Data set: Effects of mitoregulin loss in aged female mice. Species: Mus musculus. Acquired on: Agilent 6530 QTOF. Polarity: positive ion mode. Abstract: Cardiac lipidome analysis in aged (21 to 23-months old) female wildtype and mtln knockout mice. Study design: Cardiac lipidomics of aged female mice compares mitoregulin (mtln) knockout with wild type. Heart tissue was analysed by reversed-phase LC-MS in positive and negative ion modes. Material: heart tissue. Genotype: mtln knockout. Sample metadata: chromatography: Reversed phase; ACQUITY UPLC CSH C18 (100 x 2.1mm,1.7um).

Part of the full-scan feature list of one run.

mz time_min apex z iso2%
355.368 5.18 2.8e4 1 5
503.888 5.53 4.8e4 2 -
130.159 5.56 3.9e4 - -
801.553 5.61 2.9e4 1 22
103.131 5.63 1.2e5 - -
116.143 5.65 3.3e5 - -
751.621 5.72 5.2e4 1 12
376.315 5.72 3.6e4 2 -
828.555 5.73 7.9e4 1 15
503.888 5.74 5.0e4 2 -
823.605 5.79 1.2e5 1 13
412.306 5.79 4.6e4 2 -
670.469 5.81 1.9e5 1 10
740.547 5.81 9.4e4 1 13
754.561 5.81 3.6e4 1 13
554.442 5.82 4.9e4 1 7
696.485 5.89 1.4e5 1 12
878.571 5.89 1.2e5 1 16
766.562 5.89 7.6e4 1 14
612.484 5.89 5.0e4 1 8
780.574 5.91 2.8e4 1 16
117.146 5.94 2.7e4 - -
102.128 5.97 1.5e6 - -
778.541 5.97 1.0e5 1 -
340.357 5.99 3.4e4 1 -
366.373 6.00 7.4e4 1 4
376.315 6.00 3.4e4 2 -
751.622 6.01 6.6e4 1 12
701.560 6.01 2.7e4 1 12
780.556 6.02 7.3e4 1 13
568.460 6.04 9.5e5 1 7
854.572 6.08 1.6e5 1 15
804.556 6.10 4.8e5 1 -
826.538 6.10 6.5e4 1 17
880.584 6.14 4.2e4 1 19
853.556 6.20 1.0e5 - -
830.572 6.24 1.0e7 1 17
830.797 6.24 6.6e5 1 -
1660.133 6.24 3.8e5 1 59
832.938 6.24 3.8e4 - -
762.510 6.25 8.9e4 1 14
730.539 6.27 6.9e4 1 10
689.560 6.28 4.4e4 1 10
852.553 6.30 2.0e5 - -
858.484 6.34 1.6e5 1 29
928.561 6.34 9.3e4 1 34
942.576 6.34 3.4e4 1 36
553.896 6.36 3.4e4 2 -
814.537 6.36 3.1e4 1 22
792.556 6.37 3.2e5 1 12
788.526 6.43 1.1e6 1 -
756.556 6.43 3.4e5 1 11
790.553 6.43 1.8e5 - -
810.513 6.43 4.6e4 1 -
1576.038 6.43 3.9e4 1 54
806.572 6.44 2.2e6 1 15
780.556 6.44 7.0e5 1 -
856.587 6.44 2.0e5 1 15
791.568 6.44 5.5e4 - -
1594.082 6.44 2.7e4 1 54
828.552 6.47 6.5e4 1 -
832.587 6.49 3.7e5 1 13
818.571 6.50 2.2e5 1 15
764.546 6.51 5.8e4 1 -
814.575 6.56 1.1e5 1 -
782.573 6.57 1.8e6 1 13
804.554 6.58 1.4e5 1 -
768.570 6.60 1.0e5 1 13
698.500 6.62 1.4e5 1 10
764.528 6.64 4.0e4 1 -
816.585 6.66 4.5e4 1 -
725.558 6.68 6.9e4 1 10
744.555 6.69 6.1e4 1 -
794.570 6.69 6.0e4 1 14
776.543 6.69 3.6e4 1 -
703.578 6.70 1.5e6 1 10
759.587 6.70 3.0e4 1 -
1509.140 6.71 9.2e4 1 43
806.574 6.76 2.2e7 1 18
1612.136 6.76 2.0e6 1 58
806.788 6.76 1.6e6 - -
808.802 6.76 2.2e5 - -
808.939 6.76 9.3e4 - -
772.531 6.81 2.0e5 1 12
1578.091 6.81 3.7e4 1 51
706.541 6.82 1.2e5 1 9
1638.152 6.85 4.4e5 1 58
738.649 6.85 1.5e5 1 11
1664.164 6.87 1.1e5 1 59
832.589 6.88 5.5e6 1 16
828.554 6.88 1.7e5 1 27
854.569 6.89 1.2e5 1 14
770.570 6.89 3.4e4 1 -
102.128 6.90 8.0e5 1 -
116.143 6.90 1.8e5 1 -
729.592 6.90 1.5e5 1 10
118.122 6.90 3.3e4 1 -
836.551 6.91 2.5e5 1 14
732.557 6.92 5.7e5 1 11
604.370 6.92 9.0e4 1 24
369.352 6.92 4.8e4 1 5
1588.134 6.94 7.7e4 1 -
587.344 6.94 5.3e4 1 25
804.557 6.94 4.9e4 1 -
427.251 6.94 4.6e4 1 17
1570.086 6.94 4.0e4 1 -
904.593 6.95 1.7e5 1 14
887.565 6.95 2.9e4 1 16
858.602 6.96 9.8e4 1 15
782.573 6.98 1.2e7 1 14
764.526 6.98 4.8e6 1 14
782.788 6.98 7.5e5 1 12
1564.136 6.98 3.9e5 1 50
1546.089 6.98 3.7e5 1 49
1528.042 6.98 3.3e5 1 48
786.572 6.98 5.5e4 - -
784.928 6.98 3.8e4 - -
1590.149 7.02 1.7e5 1 47
810.812 7.03 3.0e4 - -
808.588 7.04 4.7e6 1 15
1572.109 7.04 1.5e5 1 48
1554.060 7.04 1.2e5 1 49
705.591 7.04 1.0e5 1 10
1616.162 7.04 5.0e4 1 45
1580.100 7.08 2.0e5 1 52
790.567 7.09 5.6e6 1 15
1567.151 7.09 9.3e4 1 -
1540.118 7.09 7.7e4 1 -
1539.081 7.09 3.1e4 - -
766.559 7.10 4.2e5 1 10
749.534 7.10 7.4e4 1 -
577.520 7.10 5.6e4 1 9
1548.126 7.11 3.4e5 1 49
1516.138 7.11 2.4e5 1 46
758.572 7.13 9.4e6 1 13
758.786 7.13 5.7e5 1 11
1516.130 7.13 2.5e5 1 44
812.552 7.14 4.0e4 1 -
780.554 7.16 4.6e4 1 -
586.439 7.17 4.9e4 1 9
1578.154 7.17 3.0e4 1 -
1542.146 7.19 7.8e4 1 44
717.591 7.19 5.9e4 1 11
1575.147 7.19 5.7e4 - -
687.559 7.19 3.0e4 1 11
673.544 7.19 2.9e4 1 11
820.589 7.20 1.2e6 1 15
784.588 7.21 4.0e6 1 14
816.592 7.21 7.7e5 1 -
740.525 7.21 3.6e5 1 11
1569.164 7.21 3.9e4 1 21
1576.158 7.22 3.7e4 1 -
720.556 7.24 1.2e5 1 10
846.602 7.24 5.4e4 1 17
792.593 7.26 2.1e6 1 -
814.573 7.27 3.5e4 1 -
753.617 7.33 2.0e6 1 12
808.588 7.33 1.4e6 1 -
818.608 7.33 4.2e5 1 -
752.607 7.33 1.2e5 - -
716.526 7.34 1.6e5 1 10
766.574 7.35 1.2e6 1 -
1514.077 7.35 4.4e4 1 48
1501.131 7.35 4.4e4 1 42
1532.106 7.35 3.4e4 1 48
1556.103 7.35 3.2e4 1 66
748.531 7.37 4.1e6 1 13
1496.051 7.37 3.0e5 1 47
746.571 7.37 1.1e5 1 -
770.515 7.39 4.1e4 1 -
1540.101 7.39 2.9e4 1 52
796.587 7.42 6.5e5 1 12
778.541 7.42 2.6e5 1 14
810.600 7.43 3.4e5 1 11
1522.065 7.43 9.6e4 1 49
774.546 7.46 2.2e6 1 14
822.602 7.47 1.3e5 1 13
1548.080 7.47 9.4e4 1 53
768.591 7.50 3.0e5 1 12
743.576 7.50 1.8e5 1 -
102.128 7.52 1.1e6 1 -
116.143 7.52 2.6e5 1 -
118.122 7.52 4.3e4 1 -
130.158 7.52 3.2e4 1 -
794.608 7.53 5.0e5 1 -
772.588 7.53 2.9e5 1 -
804.588 7.53 9.8e4 1 -
1194.820 7.53 4.6e4 1 32
856.585 7.55 9.5e4 1 15
1608.146 7.55 4.3e4 1 61
834.605 7.60 2.2e7 1 19
1668.197 7.61 1.6e6 1 62
836.836 7.61 2.2e5 - -
836.978 7.61 9.3e4 - -
1558.119 7.62 3.2e4 1 50
724.529 7.64 1.6e5 1 -
731.609 7.65 4.6e5 1 10
1568.165 7.67 3.2e5 1 50
860.618 7.67 1.3e5 1 16
1584.134 7.67 4.4e4 1 48
750.546 7.68 3.5e5 1 -
734.573 7.69 4.3e6 1 12
1468.131 7.69 4.6e4 1 38
770.606 7.72 3.2e4 1 -
1594.181 7.74 1.9e5 1 52
776.561 7.74 1.0e5 1 13
1494.149 7.74 1.0e5 1 41
116.143 7.75 1.2e5 1 -
760.589 7.77 9.7e6 1 14
760.805 7.77 5.7e5 1 -
102.128 7.77 4.8e5 1 -
757.624 7.77 3.6e5 1 12
1520.168 7.77 3.0e5 1 46
782.570 7.77 9.1e4 1 -
700.528 7.78 6.2e4 1 10
764.587 7.78 4.2e4 - -
762.934 7.78 2.7e4 - -
752.555 7.79 4.3e4 - -
1570.182 7.81 2.2e5 1 50
1552.134 7.81 1.1e5 1 53
1644.192 7.81 2.9e4 1 -
810.605 7.85 1.1e7 1 16
810.825 7.85 7.0e5 1 -
1620.196 7.85 3.2e5 1 56
814.605 7.85 5.5e4 - -
812.966 7.85 3.8e4 - -
792.558 7.86 6.8e6 1 15
1584.103 7.86 6.0e5 1 54
1602.150 7.86 4.0e5 1 54
792.774 7.86 3.9e5 1 13
1646.208 7.90 8.6e4 1 49
1628.162 7.90 6.1e4 1 50
836.620 7.91 2.3e6 1 16
1000.564 7.92 3.3e4 1 43
832.584 7.94 3.0e4 1 -
1596.195 7.96 9.9e4 1 51
1578.149 7.96 7.0e4 1 50
750.546 7.96 4.9e4 1 -
818.608 7.98 3.8e5 1 -
786.604 7.99 8.6e6 1 14
786.818 7.99 5.4e5 1 11
1572.196 7.99 2.2e5 1 48
790.607 8.00 4.2e4 - -
788.958 8.00 2.7e4 - -
808.585 8.01 1.1e5 1 -
848.620 8.06 9.0e5 1 15
1554.148 8.06 6.1e4 1 49
768.557 8.10 3.0e6 1 13
745.622 8.10 2.7e5 1 10
1536.105 8.10 2.0e5 1 46
718.574 8.11 1.8e5 1 -
1562.116 8.11 3.0e4 1 43
794.574 8.12 2.6e5 1 -
796.603 8.12 5.2e4 - -
820.623 8.13 2.1e5 1 15
748.587 8.13 1.1e5 1 -
102.128 8.16 1.0e6 1 -
116.143 8.16 2.5e5 1 -
862.634 8.16 1.7e5 1 15
118.122 8.16 4.1e4 - -
130.158 8.16 3.1e4 1 -
858.599 8.17 3.2e4 1 21
836.619 8.18 1.3e6 1 16
774.603 8.18 1.7e5 1 -
537.536 8.18 9.2e4 1 7
624.641 8.18 4.5e4 1 10
638.656 8.18 4.3e4 1 10
812.619 8.20 8.4e5 1 14
744.569 8.20 4.1e5 - -
720.591 8.20 1.1e5 1 -
1199.982 8.20 4.9e4 1 34
771.636 8.22 7.6e4 - -
680.483 8.25 4.2e6 1 12
1342.930 8.25 3.9e6 1 46
663.457 8.25 3.1e6 1 12
776.562 8.25 1.8e6 1 -
778.581 8.25 4.3e5 1 16
680.683 8.25 2.4e5 - -
736.545 8.25 1.9e5 1 12
1325.902 8.25 1.5e5 1 41
1439.006 8.25 1.2e5 1 45
1552.111 8.25 7.2e4 1 49
1347.900 8.25 5.6e4 - -
764.577 8.26 3.8e6 1 16
750.561 8.26 3.8e6 1 16
1413.005 8.27 6.5e4 1 51
634.541 8.29 4.3e4 1 11
802.577 8.29 3.4e4 1 17
824.618 8.30 1.8e5 1 13
806.571 8.30 1.1e5 1 -
1348.889 8.30 4.1e4 1 13
746.607 8.31 1.9e5 1 11
850.631 8.32 3.1e4 1 15
708.511 8.33 3.1e4 1 13
685.437 8.36 7.2e4 1 11
796.610 8.41 5.3e4 1 -
822.630 8.42 2.9e4 1 -
794.574 8.43 2.1e5 1 -
800.618 8.44 1.2e5 1 14
658.542 8.45 6.5e4 1 16
702.544 8.46 3.3e4 1 -
838.635 8.48 3.5e5 1 13
862.635 8.49 2.6e5 1 17
752.562 8.51 2.5e5 1 11
772.622 8.52 5.3e4 1 -
782.607 8.52 5.1e4 - -
759.641 8.54 1.7e6 1 13
778.577 8.54 1.6e5 1 -
781.620 8.54 8.6e4 - -
729.427 8.55 1.4e5 1 33
762.605 8.56 1.2e6 1 18
784.585 8.56 4.8e4 - -
741.555 8.64 4.0e4 1 42
788.619 8.65 4.4e6 1 14
811.663 8.65 3.1e5 1 12
810.601 8.65 1.7e5 - -
1576.224 8.65 7.4e4 1 49
728.559 8.67 6.6e4 1 12
785.655 8.68 3.8e5 1 13
796.589 8.70 2.9e4 1 -
814.635 8.76 2.4e5 1 13
566.551 8.83 2.7e4 1 10
615.497 8.89 8.4e4 1 9
610.541 8.89 6.5e4 1 8
746.572 8.89 4.5e4 1 13
592.567 8.96 3.3e4 1 10
636.558 8.97 1.5e5 1 9
641.513 8.97 1.2e5 1 9
657.486 8.97 3.8e4 1 18
773.655 8.99 2.3e5 1 12
795.635 8.99 3.5e4 1 -
802.633 9.09 4.1e4 1 -
804.593 9.12 1.1e5 1 24
799.670 9.12 7.7e4 1 14
610.542 9.13 2.7e4 1 10
565.568 9.14 2.7e5 1 7
652.673 9.14 2.1e5 1 10
666.688 9.14 2.1e5 1 10
587.549 9.15 3.6e4 1 9
691.529 9.32 4.4e4 1 13
835.665 9.36 1.2e5 1 13
813.688 9.39 9.3e5 1 14
787.672 9.41 1.4e6 1 14
790.647 9.41 9.3e4 - -
548.504 9.41 4.8e4 1 8
791.639 9.42 3.8e4 1 -
809.652 9.44 1.6e5 1 14
816.653 9.45 1.2e5 1 13
1212.723 9.54 4.0e4 1 62
1142.644 9.54 3.3e4 1 59
617.512 9.55 4.5e4 1 9
612.557 9.58 4.0e4 1 9
667.529 9.59 1.9e5 1 10
662.574 9.59 1.8e5 1 10
683.502 9.59 3.8e4 1 20
769.587 9.60 3.6e4 1 44
638.573 9.65 4.3e4 1 10
643.529 9.66 4.2e4 1 12
616.564 9.72 5.0e4 1 10
594.583 9.72 4.5e4 1 10
1059.649 9.76 1.7e5 1 24
570.444 9.78 7.2e4 1 8
620.598 9.83 4.0e4 1 10
801.686 9.84 2.3e5 1 12
642.580 9.84 4.6e4 - -
823.667 9.85 3.7e4 1 13
118.122 9.89 7.0e4 - -
593.598 10.02 6.5e4 1 8
694.719 10.02 4.7e4 1 12
680.703 10.02 4.6e4 1 12
837.684 10.25 5.4e4 1 14
815.704 10.26 2.6e5 1 13
647.463 10.44 2.2e7 1 13
744.593 10.50 4.3e4 1 15
709.719 10.54 3.0e4 1 14
622.614 10.55 1.1e5 1 10
644.596 10.56 5.1e4 1 10
809.486 10.60 1.1e5 1 17
269.226 10.85 4.4e4 1 3
658.611 10.95 2.8e4 1 11
814.674 11.08 2.7e6 1 20
819.628 11.08 6.7e4 1 18
835.602 11.08 5.9e4 1 23
672.627 11.33 3.5e4 1 11
116.144 11.37 5.1e5 - -
102.128 11.43 2.1e6 1 -
130.159 11.44 5.7e4 - -
117.146 11.51 4.0e4 - -
1563.007 11.64 1.1e5 1 48
812.659 11.66 6.8e6 1 19
795.632 11.66 5.3e5 1 17
817.614 11.66 4.7e5 1 17
812.881 11.66 4.2e5 1 17
882.736 11.66 2.8e5 1 20
896.750 11.66 8.5e4 1 21
197.081 11.66 6.7e4 1 2
840.686 11.66 3.7e4 1 19
815.012 11.66 2.9e4 - -
833.586 11.70 5.9e4 1 -
1519.966 11.91 4.4e4 1 45
